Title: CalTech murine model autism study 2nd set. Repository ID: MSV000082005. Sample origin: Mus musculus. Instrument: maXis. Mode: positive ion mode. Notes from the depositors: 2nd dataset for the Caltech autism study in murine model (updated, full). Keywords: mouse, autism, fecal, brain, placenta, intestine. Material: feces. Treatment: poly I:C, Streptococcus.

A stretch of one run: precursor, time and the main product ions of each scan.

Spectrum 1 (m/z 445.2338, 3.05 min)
'116.0601': 89; '118.0846': 122; '126.0895': 94; '130.0873': 122; '137.0593': 575; '138.0663': 112; '162.0654': 112; '165.0696': 112; '167.0685': 241; '174.8973': 107; '177.1088': 92; '185.8818': 109; '189.0829': 102; '189.1295': 92; '204.0497': 102; '208.1270': 135; '213.0763': 114; '250.1439': 391; '267.1688': 389; '268.1763': 142; '292.9960': 104; '299.0631': 99; '306.1362': 92; '314.1169': 89; '317.0710': 409; '322.2373': 89; '327.0934': 142; '379.0152': 155; '380.0230': 158; '397.0223': 254; '398.2231': 127; '418.3470': 117; '442.7382': 175; '443.2211': 104; '443.2999': 92; '445.2373': 999

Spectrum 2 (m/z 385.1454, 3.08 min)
'86.0972': 117; '115.1169': 54; '133.0989': 51; '138.0944': 83; '138.1281': 54; '145.0553': 61; '155.0837': 60; '163.0791': 94; '165.0892': 58; '185.0459': 52; '194.0990': 52; '195.1423': 85; '197.0978': 78; '217.0126': 51; '222.0392': 60; '232.0792': 51; '233.0619': 56; '248.1322': 69; '260.1410': 262; '261.0452': 52; '271.0570': 110; '296.0541': 52; '333.2013': 56; '335.2159': 63; '348.1807': 101; '350.9885': 65; '351.0817': 56; '361.8626': 58; '368.2049': 69; '369.1417': 72; '374.6884': 58; '383.0589': 81; '383.1118': 155; '383.1958': 287; '383.2765': 155; '385.1442': 999

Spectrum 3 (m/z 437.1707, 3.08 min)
'84.0808': 34; '143.0723': 35; '159.1192': 43; '167.0754': 80; '181.0502': 82; '189.0879': 43; '199.0882': 33; '218.0759': 56; '223.0548': 41; '229.1165': 35; '233.0825': 44; '252.1011': 50; '275.0436': 35; '278.0576': 43; '291.0592': 49; '306.0596': 35; '321.0776': 35; '323.1301': 51; '324.1031': 48; '334.0460': 57; '334.0606': 54; '346.0700': 33; '349.0723': 61; '362.0505': 46; '366.0929': 59; '376.2018': 44; '378.0957': 704; '379.1035': 158; '398.2170': 36; '417.1596': 37; '420.1435': 325; '421.1479': 57; '424.1865': 42; '434.2772': 67; '435.2080': 67; '437.1718': 999

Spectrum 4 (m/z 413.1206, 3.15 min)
'102.0586': 39; '104.1053': 48; '113.0611': 42; '118.0732': 39; '120.0807': 39; '127.0393': 48; '141.0683': 45; '180.0070': 37; '180.1085': 42; '193.1140': 42; '216.0793': 37; '220.0208': 37; '234.1217': 37; '241.1586': 46; '253.0876': 43; '254.1408': 47; '262.0695': 38; '266.0957': 37; '267.1104': 37; '282.1011': 45; '282.1451': 43; '287.1530': 52; '297.2573': 38; '359.2751': 43; '382.1659': 43; '387.1291': 50; '393.2995': 62; '395.1992': 42; '396.2931': 46; '397.1993': 48; '410.7139': 68; '411.1108': 39; '411.1471': 76; '411.2249': 128; '411.2768': 55; '413.1237': 999

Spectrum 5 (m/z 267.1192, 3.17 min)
'82.0714': 132; '110.0475': 141; '117.0350': 97; '133.0693': 123; '135.1157': 110; '143.0627': 158; '156.0791': 110; '159.1211': 101; '167.0716': 145; '168.0880': 145; '171.1134': 110; '173.1394': 167; '180.0780': 141; '190.1184': 88; '192.0731': 132; '203.0229': 106; '206.1246': 97; '207.0773': 92; '212.0860': 145; '222.2018': 114; '224.0965': 211; '229.2025': 128; '236.0533': 114; '237.1390': 92; '241.1154': 92; '243.1443': 114; '248.1266': 317; '249.1116': 132; '249.1489': 106; '252.1616': 97; '254.1342': 264; '255.1258': 141; '257.0865': 145; '258.0684': 110; '259.1295': 145; '267.1156': 999

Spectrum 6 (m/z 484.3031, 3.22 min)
'116.0695': 33; '120.0802': 46; '147.0828': 56; '156.0741': 79; '163.0911': 36; '186.0722': 37; '187.0975': 43; '211.1216': 46; '233.1644': 57; '237.0107': 40; '285.1250': 40; '292.1482': 36; '293.2140': 34; '306.1205': 43; '351.1881': 33; '356.0612': 44; '369.1982': 37; '395.6964': 41; '411.2651': 34; '420.2844': 35; '422.9555': 34; '435.0614': 35; '438.1687': 39; '438.2954': 123; '440.3110': 44; '451.6565': 36; '464.3045': 46; '466.1793': 42; '466.2981': 38; '467.0486': 34; '481.1477': 39; '481.1816': 38; '481.2070': 38; '482.2441': 65; '482.2812': 123; '484.3004': 999

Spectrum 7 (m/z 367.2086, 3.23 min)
'85.0698': 58; '95.0884': 66; '123.0366': 79; '156.0467': 66; '161.0962': 98; '165.0401': 66; '171.0785': 75; '187.0826': 73; '203.0741': 60; '220.0937': 62; '221.0623': 66; '223.0948': 75; '226.0196': 66; '239.1171': 62; '245.1169': 69; '249.1870': 64; '255.8261': 81; '256.0622': 77; '262.0624': 60; '273.1205': 69; '291.0495': 93; '313.2170': 71; '314.2302': 75; '323.0573': 69; '327.1874': 62; '329.2261': 60; '331.1929': 60; '335.2034': 106; '347.1357': 62; '348.2206': 85; '349.1596': 87; '353.1620': 79; '357.6672': 73; '360.1745': 71; '365.1981': 247; '367.2063': 999

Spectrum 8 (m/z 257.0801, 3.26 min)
'94.0607': 41; '95.0480': 43; '95.0885': 45; '121.0267': 55; '123.0402': 105; '131.0497': 85; '135.0444': 170; '137.0247': 83; '148.1231': 59; '154.0319': 63; '156.0632': 57; '163.0410': 51; '181.0617': 55; '182.0384': 67; '196.0371': 61; '200.0753': 41; '202.0604': 45; '203.0484': 164; '208.0417': 71; '210.0613': 47; '210.1524': 59; '212.0505': 49; '224.0517': 156; '224.1529': 53; '226.1219': 57; '227.9454': 67; '232.7770': 45; '233.0583': 215; '234.1419': 81; '235.9966': 71; '239.1448': 57; '242.0365': 45; '242.0621': 47; '255.0681': 124; '257.0788': 999

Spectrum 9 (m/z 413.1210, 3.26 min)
'112.1228': 42; '116.0725': 44; '130.0744': 49; '137.0934': 41; '147.0707': 41; '154.1049': 48; '159.0435': 44; '177.0525': 44; '178.1123': 44; '182.0821': 53; '189.0657': 42; '191.1029': 42; '197.0797': 55; '197.1011': 48; '198.1402': 49; '204.0575': 41; '217.0935': 92; '219.1423': 45; '227.1035': 44; '236.0594': 46; '263.0674': 52; '275.1552': 45; '297.1743': 59; '318.2042': 42; '322.1451': 53; '335.1076': 55; '345.1389': 51; '365.2373': 48; '370.1765': 46; '378.4391': 49; '387.1301': 45; '388.1498': 44; '389.1273': 53; '411.1211': 49; '411.1861': 180; '413.1234': 999

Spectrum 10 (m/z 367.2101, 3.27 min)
'107.0866': 89; '108.0811': 109; '121.0653': 204; '122.1057': 93; '129.0697': 144; '138.0680': 93; '154.0649': 112; '159.0439': 99; '167.0669': 131; '168.1017': 89; '174.0554': 109; '174.0982': 93; '181.0499': 115; '209.0990': 89; '271.0550': 239; '274.1081': 163; '280.1668': 89; '286.1764': 89; '289.7263': 118; '304.0917': 118; '307.1599': 96; '315.1899': 93; '317.2041': 99; '319.1865': 99; '328.1138': 89; '329.1882': 99; '334.1654': 105; '344.0253': 96; '347.2202': 179; '349.0749': 109; '349.1520': 144; '350.7916': 89; '352.2057': 128; '356.2008': 201; '365.2426': 109; '367.2060': 999

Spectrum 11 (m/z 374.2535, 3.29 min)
'84.0825': 85; '127.1118': 115; '130.0892': 78; '135.1125': 115; '144.1000': 48; '149.1347': 52; '153.1226': 102; '171.1396': 48; '177.1281': 52; '192.0426': 42; '193.1237': 54; '205.1589': 44; '224.1677': 44; '244.0984': 49; '260.1450': 45; '263.2021': 49; '272.1823': 62; '279.1602': 57; '281.1415': 48; '290.1819': 62; '293.0421': 127; '297.1754': 60; '309.1137': 45; '314.1133': 54; '342.6972': 44; '349.6807': 46; '354.1351': 60; '355.1211': 46; '357.2037': 48; '358.2391': 48; '359.1915': 58; '366.1700': 46; '372.1443': 50; '372.2258': 78; '372.2697': 98; '374.2531': 999

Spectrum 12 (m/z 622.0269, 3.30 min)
'155.1221': 37; '181.0865': 47; '184.0784': 39; '187.1131': 56; '189.1675': 45; '200.1500': 39; '203.0572': 37; '223.1564': 53; '239.0724': 51; '240.1589': 42; '243.1476': 45; '247.9356': 52; '248.1116': 52; '255.1090': 40; '259.1038': 56; '269.9419': 56; '271.0484': 41; '271.9508': 40; '311.1448': 48; '338.1570': 39; '339.1602': 38; '353.1413': 38; '365.1436': 54; '432.2042': 38; '477.9877': 40; '505.1799': 42; '522.2573': 38; '540.0051': 75; '545.2855': 51; '584.1919': 38; '601.3337': 39; '619.1821': 64; '619.2392': 42; '619.3146': 52; '620.3103': 65; '622.0295': 999

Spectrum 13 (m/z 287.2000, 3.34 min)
'84.0797': 373; '86.0975': 466; '91.0527': 373; '95.0826': 306; '147.1042': 306; '163.1526': 427; '168.0794': 560; '173.1354': 346; '184.1119': 360; '203.0797': 333; '209.1330': 466; '216.0578': 306; '222.1866': 373; '223.1097': 386; '231.0214': 320; '231.0615': 480; '233.1537': 306; '246.8900': 346; '248.0835': 573; '251.2049': 386; '252.2300': 400; '255.1110': 440; '258.1273': 386; '259.0806': 373; '263.1459': 440; '264.0954': 306; '268.1110': 333; '268.2331': 480; '269.2223': 466; '270.1438': 453; '270.2444': 999; '271.2546': 586; '277.1575': 333; '284.2404': 427; '287.1992': 733

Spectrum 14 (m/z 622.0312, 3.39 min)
'120.0818': 160; '124.0743': 73; '137.0595': 248; '178.0867': 92; '185.1672': 105; '199.0997': 78; '201.1303': 129; '220.1342': 71; '226.9417': 71; '229.1582': 84; '237.1615': 143; '248.9158': 78; '273.0728': 84; '275.1753': 82; '279.1064': 80; '301.0687': 85; '321.1769': 263; '322.1791': 89; '344.1562': 91; '359.1184': 75; '367.1506': 272; '379.1472': 75; '379.2527': 70; '440.1737': 89; '455.9905': 75; '459.5464': 78; '476.2244': 75; '521.1634': 94; '521.2219': 92; '540.0076': 71; '578.3622': 70; '618.3163': 91; '619.2861': 124; '620.2795': 96; '620.3774': 105; '622.0293': 999

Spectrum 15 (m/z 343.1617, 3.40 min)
'86.0980': 29; '98.0592': 30; '106.0657': 28; '111.0784': 27; '123.0415': 51; '128.0673': 30; '137.0610': 195; '147.1157': 42; '157.1022': 29; '170.0956': 26; '174.1181': 27; '176.0881': 31; '183.1167': 27; '192.0396': 30; '196.1254': 32; '198.1435': 27; '217.1517': 38; '226.1767': 27; '239.2707': 30; '252.1461': 28; '279.1231': 50; '281.1484': 33; '300.1537': 28; '305.1726': 34; '313.0441': 34; '315.1854': 52; '323.1186': 28; '324.2213': 27; '326.2074': 27; '326.2891': 33; '327.1295': 52; '327.2161': 27; '341.0717': 35; '341.1924': 49; '341.2149': 45; '343.1600': 999

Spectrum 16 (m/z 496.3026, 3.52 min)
'86.0951': 52; '104.1045': 90; '116.0663': 116; '121.0977': 51; '125.0001': 137; '131.0818': 68; '171.0496': 62; '183.1160': 93; '184.0726': 999; '185.0773': 82; '225.0951': 54; '233.0756': 54; '269.1932': 61; '293.0459': 55; '303.1682': 55; '304.1355': 54; '313.0781': 64; '327.1618': 52; '329.1743': 58; '331.1624': 58; '345.2003': 55; '378.0946': 69; '385.1983': 69; '435.2601': 49; '460.2682': 54; '462.2570': 127; '478.1626': 79; '478.2079': 96; '478.2731': 120; '478.3011': 102; '479.2674': 52; '480.1868': 66; '493.2617': 140; '494.2452': 129; '494.2845': 175; '496.2985': 503

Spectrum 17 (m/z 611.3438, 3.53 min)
'86.0942': 94; '122.1058': 76; '130.0856': 65; '167.0709': 173; '173.1335': 64; '179.0570': 61; '180.0934': 115; '198.1243': 76; '209.0814': 61; '231.1135': 104; '267.1787': 64; '271.1250': 67; '301.1532': 173; '303.1684': 65; '307.1664': 80; '329.1467': 114; '341.1927': 78; '343.1566': 170; '344.1714': 309; '345.1211': 62; '345.1794': 73; '384.1048': 80; '418.1994': 72; '468.2537': 562; '469.2553': 156; '494.1442': 70; '513.3110': 62; '591.2309': 78; '593.3326': 531; '594.3430': 210; '608.1747': 75; '608.3382': 114; '609.2233': 97; '609.2715': 98; '609.6392': 67; '611.3367': 999

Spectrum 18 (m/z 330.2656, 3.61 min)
'137.0587': 401; '139.1145': 325; '149.0582': 453; '155.0583': 512; '161.1317': 350; '167.0601': 529; '189.0301': 333; '189.1107': 529; '195.0516': 444; '205.2213': 435; '207.0961': 376; '211.0558': 325; '213.0808': 299; '219.0717': 358; '235.0896': 325; '241.1351': 376; '242.0494': 299; '243.1590': 316; '247.0843': 358; '247.1674': 307; '261.1329': 290; '265.0979': 930; '271.1372': 325; '280.1122': 316; '283.1009': 290; '290.1458': 290; '293.0912': 803; '302.1328': 333; '310.2060': 307; '311.0994': 999; '312.0993': 862; '312.2538': 350; '315.1891': 495; '328.1931': 316; '328.3163': 307; '330.2638': 947

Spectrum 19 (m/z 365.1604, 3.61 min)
'117.0685': 207; '134.0659': 153; '144.0795': 178; '148.0729': 182; '156.0976': 344; '166.0827': 556; '194.0819': 510; '199.1107': 158; '201.1240': 211; '209.0958': 187; '211.1548': 195; '227.1055': 245; '231.1492': 274; '232.1588': 245; '233.1308': 323; '235.0652': 199; '238.1043': 410; '245.1175': 485; '246.1238': 182; '255.1480': 211; '273.1090': 311; '273.1538': 589; '285.0791': 253; '291.1276': 261; '301.1447': 999; '307.3025': 158; '319.1627': 725; '325.2510': 166; '337.2175': 245; '345.1846': 158; '347.1461': 427; '347.1822': 357; '348.1486': 207; '363.1780': 162; '363.2211': 178; '365.1565': 896

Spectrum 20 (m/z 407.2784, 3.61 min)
'119.0758': 118; '136.0809': 108; '150.0887': 97; '157.0944': 205; '175.1474': 105; '185.0711': 100; '189.1144': 94; '192.0446': 105; '195.1411': 100; '199.1494': 137; '201.0665': 154; '203.0656': 202; '225.2723': 105; '230.1025': 105; '235.2180': 100; '257.1353': 121; '260.1694': 97; '283.1359': 108; '335.2363': 129; '345.1371': 110; '352.8108': 102; '353.2454': 167; '355.2166': 97; '363.1752': 124; '369.2375': 108; '371.2553': 288; '389.2699': 999; '390.2767': 129; '391.2241': 140; '392.3260': 102; '404.6816': 110; '405.1547': 164; '405.2031': 264; '405.2462': 154; '405.7129': 94; '407.2752': 684

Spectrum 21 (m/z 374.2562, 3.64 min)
'88.0744': 165; '107.0498': 231; '112.9943': 141; '121.0764': 151; '129.0723': 174; '137.1334': 141; '147.0788': 141; '151.0775': 245; '155.1100': 245; '168.1063': 170; '176.1104': 179; '179.0318': 179; '185.1326': 198; '185.1556': 160; '196.1256': 141; '203.0452': 236; '251.1660': 174; '281.0857': 188; '309.2762': 141; '311.2325': 198; '315.1725': 212; '321.1199': 141; '326.1145': 203; '333.1601': 146; '337.2406': 179; '355.2596': 584; '357.2436': 334; '359.2743': 193; '361.6923': 174; '368.2102': 151; '372.0353': 170; '372.1637': 184; '372.1938': 165; '372.2385': 179; '372.2757': 377; '374.2563': 999

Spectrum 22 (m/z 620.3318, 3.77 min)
'137.0606': 51; '148.0013': 57; '171.1142': 45; '179.0473': 45; '205.0488': 48; '205.1358': 64; '206.1172': 674; '207.1190': 90; '247.9325': 75; '250.1444': 74; '277.1897': 421; '278.1897': 172; '287.0522': 48; '319.2416': 50; '393.9604': 52; '426.1470': 48; '454.1340': 50; '454.2690': 406; '455.2462': 85; '455.3042': 61; '469.8453': 48; '472.2815': 355; '473.2891': 85; '475.9976': 58; '492.2425': 72; '520.2764': 50; '538.2837': 61; '540.0052': 122; '558.0229': 52; '570.2509': 49; '602.2532': 59; '614.8240': 57; '617.3419': 130; '618.2464': 59; '618.3353': 94; '620.3312': 999

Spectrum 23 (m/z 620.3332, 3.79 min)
'88.0385': 75; '137.0621': 163; '141.0923': 53; '206.1154': 531; '215.1417': 58; '245.9387': 56; '247.9335': 60; '250.0881': 79; '254.9348': 68; '277.1892': 324; '278.1958': 71; '281.1928': 65; '287.1602': 52; '311.9517': 63; '329.9554': 52; '407.2193': 52; '442.2673': 95; '454.2731': 215; '455.2588': 69; '468.2602': 82; '472.2740': 165; '502.2650': 56; '520.2690': 108; '538.2689': 55; '540.0048': 76; '558.0142': 88; '580.2287': 66; '599.2829': 69; '601.2200': 55; '614.8051': 60; '615.5189': 53; '617.2766': 66; '617.3300': 115; '618.3124': 91; '618.3564': 66; '620.3301': 999

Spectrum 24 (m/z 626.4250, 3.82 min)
'115.0863': 45; '157.1324': 40; '183.1471': 26; '185.1298': 32; '186.1276': 30; '199.1738': 30; '216.1395': 87; '219.0853': 27; '226.1108': 21; '227.1738': 46; '228.1727': 20; '267.0915': 21; '284.1264': 22; '286.1439': 20; '298.2086': 49; '329.0711': 22; '331.0826': 22; '371.2594': 27; '399.2634': 21; '400.2464': 34; '411.2888': 29; '413.3010': 21; '442.3031': 26; '468.3185': 22; '480.1331': 21; '513.3370': 58; '584.0481': 20; '608.4032': 71; '609.4023': 42; '614.3042': 21; '622.8099': 27; '623.1873': 26; '623.2709': 44; '624.1925': 26; '624.2701': 29; '626.4246': 999

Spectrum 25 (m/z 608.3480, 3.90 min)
'137.0554': 42; '166.0834': 49; '168.1009': 157; '174.1315': 41; '217.1409': 39; '223.1307': 46; '226.1434': 42; '227.1432': 52; '235.1073': 50; '267.0985': 41; '285.1548': 39; '291.1691': 42; '315.1322': 48; '336.2088': 44; '340.1720': 41; '341.1680': 44; '352.2243': 63; '353.2213': 48; '358.1732': 481; '359.1829': 455; '360.1820': 76; '388.1426': 43; '411.2420': 61; '412.2481': 49; '445.2485': 59; '466.2124': 60; '478.2701': 42; '483.2582': 43; '484.2572': 50; '555.6536': 48; '568.1616': 42; '586.2326': 53; '605.2866': 46; '606.2092': 64; '606.3284': 178; '608.3456': 999

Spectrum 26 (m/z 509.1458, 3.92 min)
'126.0226': 92; '137.0603': 152; '147.1154': 75; '159.1144': 70; '201.1653': 78; '208.0590': 50; '216.1048': 44; '280.0045': 54; '306.0503': 45; '322.0494': 54; '339.0519': 52; '340.0547': 146; '341.2460': 45; '345.1277': 47; '351.0473': 48; '355.0805': 653; '356.0820': 116; '371.2504': 45; '389.2562': 50; '407.1761': 45; '416.0895': 45; '429.0545': 63; '459.1005': 48; '473.3310': 63; '476.2428': 99; '489.7057': 50; '491.1302': 100; '494.3066': 51; '495.2436': 58; '495.2858': 53; '506.2541': 53; '506.3219': 80; '507.1862': 81; '507.2461': 65; '507.3199': 152; '509.1441': 999

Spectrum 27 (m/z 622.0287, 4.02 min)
'86.0979': 40; '121.0658': 34; '148.0054': 63; '152.0690': 38; '164.9574': 45; '175.1133': 31; '184.0782': 33; '201.0547': 44; '206.9744': 72; '217.0765': 42; '236.1145': 33; '261.0324': 44; '271.0463': 35; '277.1872': 51; '301.1546': 44; '329.0630': 34; '334.2019': 57; '361.7848': 32; '393.9663': 39; '413.9749': 43; '431.2304': 34; '475.9873': 41; '488.1752': 122; '508.1929': 37; '520.9131': 30; '540.0048': 68; '541.2741': 36; '561.2980': 33; '565.3095': 67; '578.2069': 35; '618.3387': 41; '619.3223': 61; '619.4024': 49; '619.7073': 31; '620.3110': 68; '622.0273': 999

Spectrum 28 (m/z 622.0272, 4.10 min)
'110.0595': 54; '149.9979': 65; '175.0460': 65; '191.1347': 63; '194.0960': 67; '215.1474': 63; '233.0796': 73; '242.1575': 54; '273.1606': 68; '274.9419': 59; '289.9411': 60; '299.1084': 63; '301.1317': 80; '309.1691': 80; '328.1660': 73; '329.9588': 70; '339.1611': 63; '369.7782': 56; '393.9637': 70; '413.9762': 71; '450.2094': 60; '454.2681': 71; '455.3036': 71; '513.2957': 59; '520.2739': 57; '524.5007': 54; '525.3028': 57; '540.0062': 102; '567.9029': 71; '601.2861': 60; '605.3163': 54; '608.2527': 60; '619.2392': 133; '619.3594': 76; '620.3389': 60; '622.0242': 999

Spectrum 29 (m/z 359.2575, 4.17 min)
'107.0874': 323; '109.0964': 280; '121.1031': 410; '131.0884': 295; '137.0619': 381; '147.1068': 201; '151.0048': 201; '156.0967': 237; '173.1307': 316; '175.1489': 201; '189.1641': 316; '191.1383': 216; '199.1464': 273; '202.1324': 244; '215.1440': 273; '228.1310': 244; '231.1380': 302; '233.0955': 201; '261.1576': 230; '265.1689': 331; '280.2218': 230; '289.1429': 266; '306.2195': 288; '314.0247': 244; '315.1400': 230; '323.2375': 309; '323.2607': 230; '329.0957': 223; '331.2817': 288; '338.0990': 302; '341.2043': 244; '341.2512': 999; '342.2443': 359; '343.1907': 309; '357.2422': 575; '357.2755': 338

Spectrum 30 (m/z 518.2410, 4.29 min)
'85.0302': 42; '123.0430': 78; '124.0470': 25; '126.0238': 68; '133.1031': 27; '159.1164': 48; '171.1166': 27; '175.1470': 32; '185.1322': 49; '218.1615': 26; '277.1775': 153; '278.1841': 55; '295.1844': 27; '337.2499': 25; '343.1952': 24; '379.2134': 49; '407.3013': 29; '419.2954': 27; '437.3018': 28; '438.2846': 999; '439.2870': 242; '440.2921': 26; '455.3075': 52; '462.2663': 32; '480.2767': 75; '481.2870': 36; '485.3205': 48; '498.2883': 79; '499.3215': 32; '501.3310': 39; '502.3181': 30; '515.2573': 25; '515.3038': 36; '515.3281': 29; '516.3079': 50; '518.2434': 26
